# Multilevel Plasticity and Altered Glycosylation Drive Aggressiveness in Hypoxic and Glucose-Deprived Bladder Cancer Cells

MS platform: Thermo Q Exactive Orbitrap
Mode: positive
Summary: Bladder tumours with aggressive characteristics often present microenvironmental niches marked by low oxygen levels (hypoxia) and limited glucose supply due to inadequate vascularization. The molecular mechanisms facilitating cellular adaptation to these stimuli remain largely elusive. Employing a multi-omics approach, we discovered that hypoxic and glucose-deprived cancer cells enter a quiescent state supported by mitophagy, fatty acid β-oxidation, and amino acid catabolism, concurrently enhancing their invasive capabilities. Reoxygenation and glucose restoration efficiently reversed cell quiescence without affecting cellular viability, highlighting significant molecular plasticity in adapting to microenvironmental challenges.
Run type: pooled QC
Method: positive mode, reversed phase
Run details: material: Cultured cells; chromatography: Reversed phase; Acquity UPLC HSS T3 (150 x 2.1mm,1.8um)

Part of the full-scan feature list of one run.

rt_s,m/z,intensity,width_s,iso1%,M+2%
425,239.9663,2.2e5,172,-,-
425,280.9928,1.4e5,179,-,-
425,198.9783,1.3e5,308,-,-
425,113.9703,1.2e5,14,-,-
425,168.9803,8.8e4,250,-,-
425,102.0400,8.5e4,12,-,-
425,125.9944,8.2e4,10,-,-
425,111.5222,7.2e4,115,-,-
425,109.0110,6.5e4,68,-,-
425,610.1828,6.2e4,98,-,-
425,110.0270,5.8e4,9,-,-
425,90.5313,5.6e4,7,-,-
425,84.0856,5.4e4,12,-,-
425,149.0336,5.2e4,7,-,-
425,170.1174,4.4e4,12,-,-
425,136.0837,4.4e4,17,-,-
427,136.0308,2.1e5,13,-,-
427,136.0161,1.7e5,25,-,-
427,155.0013,8.3e4,10,-,-
427,124.0759,6.4e4,54,-,-
427,125.9810,6.0e4,42,-,-
427,131.0856,5.2e4,42,-,-
427,102.0307,5.0e4,22,-,-
427,194.9750,4.4e4,21,-,-
428,114.0174,6.1e4,23,-,-
428,192.0617,4.9e4,18,-,-
429,526.2925,2.7e5,8,30,-
429,171.0055,1.5e5,282,-,-
429,282.6231,1.4e5,8,-,-
429,278.6093,9.8e4,7,-,-
429,116.0531,5.6e4,12,-,-
429,113.9314,4.6e4,8,-,-
429,205.1587,4.6e4,9,-,-
431,315.1219,2.1e5,9,-,-
431,270.6232,1.7e5,8,-,-
431,154.9965,1.2e5,17,-,-
431,138.0277,8.7e4,193,-,-
431,257.9768,5.1e4,13,-,-
431,160.9868,4.3e4,31,-,-
432,568.3389,1.4e5,9,-,-
432,332.1489,1.2e5,7,-,-
432,321.1304,1.2e5,7,-,-
432,303.6465,8.4e4,7,-,-
432,221.1899,7.0e4,26,-,-
433,291.6466,2.0e5,8,-,-
433,393.7402,8.3e4,97,-,-
433,90.0090,8.2e4,36,-,-
433,299.6327,5.9e4,5,-,-
433,273.9548,5.2e4,14,-,-
433,71.9409,4.6e4,10,-,-
433,538.1626,3.9e4,10,-,-
435,235.2054,5.2e4,20,-,-
436,111.5411,8.3e4,178,-,-
436,169.0088,5.5e4,17,-,-
436,204.0001,5.5e4,9,-,-
436,123.0488,5.4e4,36,-,-
437,136.0635,1.4e5,21,-,-
437,331.2474,1.0e5,7,-,-
437,371.2399,7.9e4,5,-,-
437,90.5075,7.2e4,114,-,-
437,195.0198,7.2e4,176,-,-
439,208.0393,2.0e5,226,-,-
439,161.1324,2.0e5,43,-,-
439,98.5157,1.0e5,140,-,-
439,275.1404,6.8e4,7,-,-
439,281.1649,5.7e4,88,-,-
439,153.0108,4.3e4,13,-,-
440,254.2112,1.0e5,14,-,-
440,126.0054,8.7e4,162,-,-
440,178.1589,7.7e4,13,-,-
440,159.1167,6.1e4,31,-,-
440,145.1010,6.0e4,7,-,-
441,136.0161,1.4e5,90,-,-
441,413.2658,5.1e4,21,-,-
442,309.1254,2.5e5,8,-,-
442,109.0226,2.4e5,9,-,-
442,273.1693,1.9e5,7,-,-
442,354.2846,1.6e5,8,-,-
442,308.1286,1.3e5,8,-,-
442,250.1291,1.0e5,7,-,-
442,295.1518,9.4e4,9,-,-
442,277.1757,8.0e4,5,-,-
444,293.1532,2.4e5,8,-,-
444,223.0635,2.2e5,8,-,-
444,297.0820,1.2e5,8,-,-
444,252.1268,1.1e5,5,-,-
444,337.0745,9.4e4,5,-,-
444,197.5368,8.9e4,5,-,-
444,290.1958,8.6e4,5,-,-
444,408.2928,8.2e4,5,-,-
444,406.7479,5.9e4,29,-,-
444,332.1191,5.5e4,5,-,-
444,170.1175,4.8e4,32,-,-
445,91.0250,5.4e4,9,-,-
445,89.5103,5.4e4,24,-,-
446,528.3080,2.2e5,8,28,-
446,283.6311,1.1e5,7,-,-
446,466.3287,9.1e4,14,-,-
446,125.9487,5.1e4,30,-,-
446,71.9526,4.3e4,12,-,-
